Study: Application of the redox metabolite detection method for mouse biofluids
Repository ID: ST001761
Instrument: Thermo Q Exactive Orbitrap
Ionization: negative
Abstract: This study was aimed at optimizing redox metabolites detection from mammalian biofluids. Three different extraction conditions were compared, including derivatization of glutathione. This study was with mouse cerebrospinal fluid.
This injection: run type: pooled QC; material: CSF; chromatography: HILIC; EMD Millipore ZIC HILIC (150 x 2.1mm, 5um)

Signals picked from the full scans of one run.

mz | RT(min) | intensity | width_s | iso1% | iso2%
284.954 | 10.83 | 8.0e4 | 16 | - | -
356.943 | 10.83 | 7.1e4 | 22 | - | -
459.001 | 10.83 | 5.1e4 | 11 | - | -
350.926 | 10.83 | 5.1e4 | 18 | - | -
228.984 | 10.83 | 3.2e4 | 20 | - | -
262.972 | 10.83 | 3.2e4 | 14 | - | -
578.960 | 10.83 | 3.0e4 | 21 | - | -
257.925 | 10.83 | 2.9e4 | 4 | - | -
336.899 | 10.83 | 2.8e4 | 51 | - | -
112.999 | 10.83 | 2.3e4 | 81 | - | -
112.040 | 10.83 | 2.3e4 | 102 | - | -
309.174 | 10.83 | 1.9e4 | 11 | - | -
308.969 | 10.83 | 1.8e4 | 20 | - | -
154.996 | 10.83 | 1.8e4 | 13 | - | -
130.023 | 10.83 | 1.7e4 | 33 | - | -
474.965 | 10.85 | 1.8e4 | 12 | - | -
157.012 | 10.87 | 1.8e5 | 22 | - | -
179.056 | 10.87 | 1.7e5 | 20 | 9 | -
206.989 | 10.87 | 1.2e5 | 22 | - | -
480.984 | 10.87 | 4.2e4 | 11 | - | -
244.962 | 10.87 | 3.5e4 | 12 | - | -
396.936 | 10.87 | 2.8e4 | 14 | - | -
201.002 | 10.87 | 2.6e4 | 15 | - | -
72.993 | 10.87 | 2.5e4 | 15 | - | -
144.976 | 10.87 | 2.2e4 | 39 | - | -
496.948 | 10.87 | 2.0e4 | 8 | - | -
372.908 | 10.87 | 1.7e4 | 21 | - | -
306.945 | 10.87 | 1.6e4 | 19 | - | -
372.918 | 10.87 | 1.5e4 | 18 | - | -
173.009 | 10.90 | 9.5e4 | 33 | - | -
96.977 | 10.90 | 9.4e4 | 11 | - | -
437.019 | 10.90 | 5.6e4 | 11 | - | -
250.979 | 10.90 | 4.2e4 | 18 | - | -
268.989 | 10.90 | 3.2e4 | 11 | - | -
123.045 | 10.90 | 2.1e4 | 88 | - | -
94.978 | 10.90 | 1.9e4 | 13 | - | -
108.046 | 10.90 | 1.8e4 | 64 | - | -
460.900 | 10.90 | 1.7e4 | 15 | - | -
197.082 | 10.90 | 1.6e4 | 9 | - | -
192.103 | 10.90 | 1.5e4 | 31 | - | -
268.977 | 10.92 | 4.3e4 | 11 | - | -
232.925 | 10.94 | 7.6e4 | 137 | - | -
276.932 | 10.94 | 4.2e4 | 61 | - | -
169.087 | 10.94 | 3.5e4 | 18 | - | -
104.035 | 10.94 | 2.5e4 | 15 | - | -
139.077 | 10.94 | 2.3e4 | 48 | - | -
310.989 | 10.94 | 2.1e4 | 21 | - | -
88.988 | 10.94 | 2.0e4 | 18 | - | -
224.028 | 10.94 | 1.7e4 | 12 | - | -
125.024 | 10.94 | 1.6e4 | 13 | - | -
456.890 | 10.94 | 1.5e4 | 22 | - | -
257.982 | 10.98 | 1.2e5 | 4 | - | -
364.991 | 10.98 | 9.7e4 | 5 | - | -
332.063 | 10.98 | 9.5e4 | 7 | - | -
145.014 | 10.98 | 5.6e4 | 57 | - | -
230.000 | 10.98 | 2.0e4 | 20 | - | -
127.999 | 10.98 | 1.7e4 | 20 | - | -
151.051 | 10.98 | 1.6e4 | 13 | - | -
365.084 | 11.01 | 1.9e4 | 16 | - | -
207.139 | 11.01 | 1.8e4 | 13 | - | -
253.145 | 11.01 | 1.8e4 | 12 | - | -
139.015 | 11.01 | 1.6e4 | 11 | - | -
275.935 | 11.01 | 1.5e4 | 35 | - | -
165.997 | 11.05 | 2.2e4 | 44 | - | -
126.020 | 11.05 | 2.1e4 | 9 | - | -
212.002 | 11.05 | 1.8e4 | 66 | - | -
128.997 | 11.05 | 1.6e4 | 11 | - | -
235.134 | 11.05 | 1.5e4 | 13 | - | -
134.047 | 11.09 | 3.1e4 | 20 | - | -
97.030 | 11.09 | 1.8e4 | 18 | - | -
163.025 | 11.09 | 1.6e4 | 15 | - | -
310.902 | 11.09 | 1.5e4 | 35 | - | -
157.051 | 11.12 | 2.6e4 | 195 | - | -
223.134 | 11.12 | 2.2e4 | 7 | - | -
141.056 | 11.12 | 2.1e4 | 28 | - | -
133.014 | 11.12 | 2.0e4 | 15 | - | -
108.022 | 11.12 | 1.9e4 | 26 | - | -
190.919 | 11.12 | 1.8e4 | 35 | - | -
77.970 | 11.12 | 1.7e4 | 13 | - | -
149.061 | 11.16 | 3.0e4 | 39 | - | -
156.955 | 11.16 | 2.8e4 | 88 | - | -
150.938 | 11.16 | 2.1e4 | 11 | - | -
168.949 | 11.16 | 2.1e4 | 11 | - | -
434.844 | 11.16 | 1.9e4 | 28 | - | -
288.887 | 11.16 | 1.9e4 | 11 | - | -
292.891 | 11.16 | 1.9e4 | 39 | - | -
207.103 | 11.16 | 1.8e4 | 42 | - | -
152.981 | 11.16 | 1.7e4 | 9 | - | -
154.947 | 11.20 | 1.7e5 | 230 | - | -
173.958 | 11.20 | 5.6e4 | 224 | - | -
297.153 | 11.20 | 3.7e4 | 66 | - | -
257.982 | 11.20 | 3.5e4 | 8 | - | -
125.061 | 11.20 | 3.3e4 | 116 | - | -
197.155 | 11.20 | 1.8e4 | 26 | - | -
192.103 | 11.23 | 1.9e4 | 9 | - | -
169.087 | 11.31 | 4.2e4 | 72 | - | -
224.028 | 11.31 | 1.8e4 | 8 | - | -
240.059 | 11.31 | 1.6e4 | 19 | - | -
156.952 | 11.31 | 1.6e4 | 39 | - | -
136.017 | 11.31 | 1.5e4 | 9 | - | -
